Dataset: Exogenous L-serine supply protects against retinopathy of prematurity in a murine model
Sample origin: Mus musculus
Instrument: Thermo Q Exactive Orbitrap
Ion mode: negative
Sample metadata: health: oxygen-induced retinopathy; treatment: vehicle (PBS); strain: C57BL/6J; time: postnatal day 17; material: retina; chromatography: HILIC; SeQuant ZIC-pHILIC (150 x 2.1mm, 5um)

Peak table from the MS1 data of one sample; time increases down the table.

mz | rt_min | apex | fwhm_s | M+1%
76.987 | 0.08 | 1.2e6 | 6 | -
75.007 | 0.08 | 1.7e5 | 7 | -
76.003 | 0.08 | 1.1e5 | 8 | -
102.055 | 0.10 | 1.6e5 | 6 | -
146.023 | 0.12 | 1.1e6 | 6 | -
112.050 | 0.12 | 8.4e5 | 6 | 2
80.964 | 0.12 | 5.5e5 | 4 | -
73.028 | 0.12 | 4.8e5 | 7 | -
96.008 | 0.12 | 3.3e5 | 6 | -
87.044 | 0.12 | 2.4e5 | 6 | -
134.046 | 0.12 | 1.1e5 | 7 | -
93.033 | 0.15 | 5.5e5 | 11 | -
85.028 | 0.15 | 3.7e5 | 99 | 3
172.956 | 0.17 | 8.6e5 | 38 | -
154.946 | 0.17 | 4.3e5 | 48 | -
95.979 | 0.17 | 1.4e5 | 186 | -
116.927 | 0.17 | 1.3e5 | 35 | -
196.993 | 0.20 | 1.2e5 | 50 | -
232.923 | 0.20 | 1.2e5 | 35 | -
149.993 | 0.27 | 2.5e5 | 626 | 5
82.029 | 0.36 | 2.8e5 | 31 | -
106.059 | 0.67 | 1.3e5 | 15 | -
175.061 | 0.78 | 3.3e5 | 187 | -
68.013 | 0.78 | 2.6e5 | 59 | -
106.020 | 0.78 | 1.8e5 | 23 | -
216.088 | 0.78 | 1.7e5 | 152 | -
184.061 | 0.78 | 1.6e5 | 142 | -
188.056 | 0.78 | 1.4e5 | 142 | -
174.077 | 0.78 | 1.4e5 | 146 | -
228.088 | 0.78 | 1.3e5 | 32 | -
133.039 | 0.78 | 1.2e5 | 144 | -
93.008 | 0.78 | 1.2e5 | 54 | -
135.055 | 0.78 | 1.1e5 | 187 | -
106.060 | 0.82 | 2.2e5 | 45 | -
119.060 | 0.87 | 1.1e5 | 148 | -
83.024 | 0.89 | 2.4e6 | 188 | -
109.039 | 0.89 | 2.1e6 | 152 | -
91.029 | 0.89 | 1.5e6 | 150 | -
145.050 | 0.89 | 1.4e6 | 152 | -
92.024 | 0.89 | 1.0e6 | 143 | -
